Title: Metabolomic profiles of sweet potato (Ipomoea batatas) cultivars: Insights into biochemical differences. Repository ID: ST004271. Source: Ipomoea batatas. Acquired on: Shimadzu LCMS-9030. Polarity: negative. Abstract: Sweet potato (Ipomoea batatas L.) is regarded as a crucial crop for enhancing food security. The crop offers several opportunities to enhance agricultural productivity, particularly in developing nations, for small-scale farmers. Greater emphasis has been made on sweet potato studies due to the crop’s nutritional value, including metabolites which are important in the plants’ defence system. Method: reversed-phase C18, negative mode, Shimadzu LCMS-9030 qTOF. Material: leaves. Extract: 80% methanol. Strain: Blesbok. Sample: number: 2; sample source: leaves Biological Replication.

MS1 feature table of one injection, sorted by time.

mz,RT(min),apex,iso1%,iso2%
506.3264,7.36,1.9e3,-,-
476.5623,7.36,9.2e2,-,-
477.4327,7.36,9.2e2,-,-
534.2378,7.36,8.4e2,-,-
567.3515,7.36,1.7e3,-,-
476.7855,7.36,1.0e3,-,-
136.8915,7.36,8.8e2,-,-
485.2784,7.36,1.4e3,-,-
453.1988,7.36,1.3e3,-,-
477.4182,7.37,2.5e3,-,-
501.2246,7.37,2.5e3,-,-
477.7378,7.37,8.5e2,-,-
476.5148,7.37,1.3e3,-,-
445.3437,7.37,1.2e3,-,-
134.8944,7.37,2.3e3,-,-
612.2551,7.37,1.7e3,-,-
477.7937,7.37,8.8e2,-,-
476.5222,7.38,1.9e3,-,-
508.2775,7.38,2.6e3,-,-
446.3625,7.38,1.4e3,-,-
477.1561,7.38,1.1e3,-,-
581.2109,7.38,1.8e3,-,-
445.4660,7.38,1.4e3,-,-
481.3620,7.38,1.1e3,-,-
477.4621,7.38,8.8e2,-,-
477.4005,7.39,2.2e3,-,-
503.1960,7.39,1.2e3,-,-
476.6225,7.39,1.0e3,-,-
445.8914,7.40,2.4e3,-,-
579.4110,7.40,1.8e3,-,-
445.4024,7.40,1.8e3,-,-
446.8374,7.40,1.2e3,-,-
446.0360,7.40,1.0e3,-,-
445.9464,7.40,9.4e2,-,-
481.8088,7.40,1.6e3,-,-
476.3838,7.40,1.4e3,-,-
481.4622,7.40,9.2e2,-,-
482.0099,7.40,2.0e3,-,-
953.5656,7.40,1.2e3,-,-
596.4107,7.40,9.5e2,-,-
596.4631,7.40,8.6e2,-,-
482.7237,7.41,1.9e3,-,-
595.4176,7.41,1.6e3,-,-
476.8074,7.41,1.0e3,-,-
477.2114,7.41,9.9e2,-,-
596.2305,7.41,9.0e2,-,-
408.2248,7.41,2.2e3,-,-
944.5050,7.41,2.0e3,-,-
595.4512,7.41,1.5e3,-,-
479.2879,7.41,1.5e3,-,-
482.7506,7.41,1.3e3,-,-
446.1993,7.41,1.3e3,-,-
450.2663,7.41,1.0e3,-,-
476.1337,7.41,9.3e2,-,-
446.0156,7.41,9.1e2,-,-
482.1704,7.41,8.5e2,-,-
476.1927,7.41,1.8e3,-,-
543.2139,7.41,1.7e3,-,-
579.1937,7.41,1.7e3,-,-
980.5283,7.41,1.5e3,-,-
481.8964,7.41,1.4e3,-,-
446.5467,7.41,1.4e3,-,-
599.1715,7.41,1.4e3,-,-
482.1403,7.41,1.2e3,-,-
481.9651,7.41,1.1e3,-,-
446.1452,7.41,9.0e2,-,-
577.2069,7.42,2.7e3,-,-
959.5498,7.42,1.9e3,31,-
482.1908,7.42,1.6e3,-,-
446.1601,7.42,1.6e3,-,-
481.8683,7.42,1.4e3,-,-
446.6265,7.42,1.2e3,-,-
600.1645,7.42,1.1e3,-,-
447.3464,7.42,1.0e3,-,-
446.9715,7.42,9.2e2,-,-
597.1772,7.42,9.1e2,-,-
913.4642,7.42,2.6e3,-,-
481.7365,7.42,2.1e3,-,-
481.5206,7.42,1.8e3,-,-
915.5001,7.42,1.6e3,-,-
482.8278,7.42,1.3e3,-,-
482.1110,7.42,1.2e3,-,-
922.5236,7.42,1.1e3,-,-
565.1931,7.42,1.1e3,-,-
528.1597,7.42,1.0e3,-,-
565.1396,7.42,8.5e2,-,-
950.4879,7.43,2.4e3,-,-
985.5063,7.43,2.0e3,-,-
445.7594,7.43,2.0e3,-,-
447.6394,7.43,1.1e3,-,-
482.9227,7.43,1.0e3,-,-
482.6459,7.43,9.5e2,-,-
945.5091,7.43,9.0e2,-,-
481.9498,7.43,1.7e3,-,-
879.4817,7.43,1.5e3,59,-
928.5061,7.43,8.9e2,-,-
481.6231,7.43,8.4e2,-,-
446.7210,7.43,1.8e3,-,-
446.2033,7.43,1.5e3,-,-
482.6194,7.43,1.0e3,-,-
